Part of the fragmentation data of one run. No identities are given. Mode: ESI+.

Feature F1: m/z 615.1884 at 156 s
mz,intensity
301.0730,15
337.1046,100
338.1080,19
339.1136,3
377.0070,2
507.8381,2
520.9535,2

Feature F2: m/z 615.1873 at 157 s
mz,intensity
108.0451,3
204.0419,3
301.0709,15
302.0742,5
303.0892,3
308.0891,4
317.0322,6
337.1047,100
337.1771,5
338.1098,26
339.1064,8
355.1227,3
357.4016,5
371.0799,3
372.0732,3
438.0049,3
458.4149,3
468.0617,3
484.3449,4
502.0191,3
507.0194,4
595.0295,3
608.8996,3

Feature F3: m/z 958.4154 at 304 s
mz,intensity
115.0877,19
129.1019,20
169.1319,15
183.1480,52
198.1199,36
199.1022,14
205.1152,17
211.1427,32
215.1356,14
217.1344,14
226.1191,100
227.1050,13
228.1323,14
233.1246,14
240.0900,14
261.1214,17
323.1666,29
327.1700,25
339.1957,13
340.1877,12
354.1743,27
387.1957,13
392.2119,13
436.2583,19
473.2372,25
549.3337,13
550.2992,14
568.3037,12
579.3113,14
624.3759,13
663.4180,15
677.4011,12
717.3602,12
777.4755,12
831.4808,13
905.0104,13

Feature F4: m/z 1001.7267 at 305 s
mz,intensity
101.0717,18
115.0890,15
120.0780,17
129.1070,15
169.0957,15
169.1303,32
183.1478,67
205.1135,12
211.1449,31
226.1197,100
226.1568,15
245.1329,18
261.1200,21
268.1653,13
318.1463,22
323.1737,17
324.2257,15
340.1597,17
344.1976,13
354.1716,27
382.2475,18
410.2291,13
436.2599,26
440.2543,15
464.2147,14
472.2911,12
473.2430,12
487.2346,14
509.3181,19
511.2868,21
578.3194,16
578.3695,14
663.4068,13
716.3474,20
862.4827,14
889.5474,14

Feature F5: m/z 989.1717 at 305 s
mz,intensity
86.0980,13
111.0741,14
129.1006,15
138.0578,11
169.1310,11
183.1457,43
185.0896,12
186.0900,11
211.1447,32
212.1394,11
217.1316,11
226.1180,100
226.1512,16
227.1230,18
244.1278,10
245.1304,14
257.1291,10
318.1468,12
323.1698,11
325.2200,11
327.1631,12
354.1738,13
359.2028,13
436.2598,14
448.2417,12
511.2926,14
572.8254,10
573.8235,10
599.3067,11
607.3294,10
624.3545,16
729.4089,18
873.5448,13
903.2730,13
905.0371,15
948.2056,10

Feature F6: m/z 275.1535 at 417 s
mz,intensity
124.9931,5
126.9706,4
166.9605,5
171.0162,6
213.1035,5
233.1051,4
239.1315,22
240.1430,10
247.0832,5
257.1399,25
258.1445,8
263.1116,5
273.1427,5
275.1524,100

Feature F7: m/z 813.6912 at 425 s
mz,intensity
120.9674,4
124.9982,5
135.1124,3
153.0218,3
175.0695,4
177.0323,3
184.0727,100
184.8872,3
185.0760,8
186.0786,4
264.2641,3
349.8955,3
434.9954,4
443.2509,3
564.9813,3
570.5073,2
591.3718,3
630.5582,3
655.8395,3
677.1707,3
688.9703,4

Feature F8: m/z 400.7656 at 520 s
mz,intensity
86.0986,12
117.9609,7
125.0026,15
133.9763,8
142.9793,10
166.0131,8
170.0130,5
182.0394,7
184.0734,100
185.0744,8
189.0457,7
203.0552,6
207.0662,11
222.0117,5
222.0421,5
225.0692,6
228.0702,5
231.0915,5
233.0319,7
247.0405,5
252.1155,5
261.9806,5
264.2700,13
272.9932,12
274.0146,5
276.0244,7
278.2827,6
280.0886,5
291.0067,7
325.8120,5
337.0886,6
337.2013,7
338.0837,5
339.9906,8
362.2650,6
363.0591,5

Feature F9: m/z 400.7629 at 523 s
mz,intensity
96.0451,8
117.9585,6
118.9652,5
122.0991,7
124.9980,10
133.9777,5
134.9961,7
149.1352,7
153.9771,6
154.9591,6
158.9958,6
178.0130,5
180.1801,6
181.0222,6
184.0729,100
185.0789,12
192.9569,5
205.0529,5
211.0659,7
214.9278,6
222.0489,13
224.0325,5
224.0641,5
252.0701,9
254.0113,9
255.0097,8
255.9827,6
264.2681,14
271.9299,7
289.1436,5
294.1668,5
295.2233,6
318.9940,6
321.9968,5
330.2867,5
395.1519,7

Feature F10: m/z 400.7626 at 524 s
mz,intensity
86.0988,12
124.9967,5
126.9935,5
133.9772,8
140.9846,7
143.0028,9
150.9818,8
153.0224,11
154.0144,5
177.9867,6
178.1564,5
183.9910,5
184.0741,100
185.0826,7
186.0802,6
189.0148,9
196.0314,5
204.1823,5
206.0101,5
209.9610,5
210.9666,7
214.9650,5
215.9613,5
216.9751,6
222.0490,6
234.0449,9
235.0757,5
255.0125,7
264.2733,17
265.1075,5
277.0742,5
293.9873,6
305.1400,6
327.8759,5
333.9576,5
371.9698,6

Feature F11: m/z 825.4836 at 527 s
mz,intensity
104.1104,3
104.1210,4
182.0346,3
184.0741,31
206.0564,7
226.0160,3
288.9844,4
299.0524,3
303.9938,3
305.9804,100
306.9826,21
307.9561,3
307.9865,4
356.6521,3
380.9540,3
433.9455,3
434.6595,3
493.1323,3
502.4985,4
505.7312,3
516.9644,3
529.6920,3
548.2770,3
551.3113,3
572.4740,4
604.5900,3
648.4793,12
649.4741,8
665.4622,3
684.9921,3
707.5417,4
721.8488,3
730.3167,3
785.5964,3
823.5076,3
825.4854,21

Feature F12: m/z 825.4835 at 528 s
mz,intensity
86.1002,3
104.1041,3
131.0828,3
154.0078,3
184.0718,48
206.0573,10
283.9914,5
303.9832,5
305.9790,100
306.9814,14
307.9915,4
308.9785,5
355.3022,4
367.0772,5
408.7591,3
478.3403,4
503.1671,4
504.8225,4
522.9915,4
524.4753,3
526.8485,4
549.0785,3
603.5490,5
604.6068,3
624.2523,3
631.1611,3
632.2167,3
648.4811,10
666.6431,3
707.5371,3
708.5485,3
823.3788,3
825.4878,28

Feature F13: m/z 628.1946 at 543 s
mz,intensity
157.0837,6
167.0563,19
168.0551,7
209.0209,6
223.0647,60
224.0600,12
225.0422,33
226.0433,6
227.0159,5
227.0371,11
266.9971,13
267.9991,5
268.9711,9
268.9978,6
281.0530,12
281.0849,6
285.0122,57
285.0548,8
287.0113,10
299.0631,50
300.0637,9
303.0208,12
305.0149,7
341.0399,6
345.0608,6
355.0688,100
356.0724,30
357.0653,16
359.0258,27
360.0346,13
361.0314,9
371.1017,28
372.1048,11
373.0795,8
374.1010,14
429.0843,13

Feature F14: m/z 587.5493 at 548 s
mz,intensity
179.0356,3
202.0375,4
205.0171,4
249.0798,5
269.9443,4
282.2827,4
285.0250,6
298.7619,4
446.3046,4
502.3539,3
519.2607,3
558.0111,4
559.0414,3
587.5525,100

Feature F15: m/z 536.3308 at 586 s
mz,intensity
117.0907,8
147.1245,6
161.1292,5
220.9924,6
253.0453,59
254.0699,5
271.0528,10
282.2809,47
283.2784,16
299.3049,17
308.1083,12
309.1073,100
327.1133,7
328.1203,8
363.1690,6
365.1670,51
366.1743,14
369.4083,5
419.2394,6
421.2286,14
462.3486,6

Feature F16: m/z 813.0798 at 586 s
mz,intensity
87.0449,6
99.0799,4
117.0907,4
124.9996,3
157.1192,7
157.1514,4
158.1320,4
175.1250,4
184.0737,100
185.0774,5
186.1213,4
207.9917,3
233.0750,4
233.1794,7
255.1522,4
291.2186,4
314.2052,4
320.2175,4
322.2273,4
332.2076,4
369.2429,3
447.2827,6
447.3796,3
448.2914,5
468.3315,4
505.3336,17
551.5076,5
563.3770,6
563.4533,5
621.4115,7
622.4180,6
629.5655,6
671.5551,10
679.4648,6
680.4413,4
737.4856,5

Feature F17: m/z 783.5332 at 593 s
mz,intensity
87.0459,3
105.1075,3
115.0720,3
117.0897,4
157.1184,4
184.0727,100
203.1249,5
388.2964,3
389.3089,3
417.2441,11
418.2404,3
475.2898,9
515.3211,7
533.3331,5
535.3491,3
545.1696,3
591.3745,7
593.3837,4
611.4827,3
649.4245,3
701.5053,3
765.4951,4
766.5021,3

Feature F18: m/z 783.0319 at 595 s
mz,intensity
86.0992,4
97.0659,3
115.0727,5
117.0896,4
121.1003,4
175.1428,4
184.0734,100
185.0799,4
217.1849,3
221.1370,3
233.1680,6
255.1666,4
261.1662,9
292.2253,3
319.2250,4
347.2559,3
349.2548,3
358.2062,3
389.3099,6
417.2582,9
468.3681,4
475.2890,6
476.2896,4
493.0195,4
513.1736,4
533.3378,11
591.2557,3
591.3821,9
592.3733,4
603.5374,3
649.4052,5
705.4269,6
707.4595,6
765.4924,10
765.5663,3
780.0126,5

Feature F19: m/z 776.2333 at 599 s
mz,intensity
167.0562,32
167.0821,7
184.0758,13
195.9246,6
197.1175,8
207.0300,9
223.0673,66
224.0673,6
225.0412,11
225.0688,7
281.0491,21
282.0429,8
285.0070,30
297.0817,8
298.0827,15
299.0595,75
300.0607,22
303.0249,12
341.0168,25
343.0204,7
355.0701,100
356.0713,38
357.0691,45
358.0638,12
359.0263,60
360.0369,16
361.0216,16
371.1004,38
371.2384,6
373.0858,10
387.2938,7
415.0346,7
429.0919,27
430.0807,12
431.0817,7
445.1243,10

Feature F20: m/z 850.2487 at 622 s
mz,intensity
149.0490,10
167.0525,12
168.0555,5
223.0635,28
225.0395,20
225.0702,6
239.0941,13
266.9925,9
281.0531,11
282.0459,10
285.0128,14
288.0215,5
297.0859,11
298.0909,7
299.0601,39
300.0639,13
303.0186,7
341.0180,6
341.1343,7
355.0688,100
356.0684,74
357.0609,9
358.0737,7
359.0309,19
360.0279,11
361.0249,8
362.0389,7
371.0984,29
373.0810,7
374.0958,8
429.0851,20
430.0855,12
431.0824,10
445.1177,13
503.1168,7
749.9866,5

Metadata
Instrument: maXis
Sample: run type: blank; method: positive ESI, C18 RP-UPLC, maXis Impact, methanol blank
Repository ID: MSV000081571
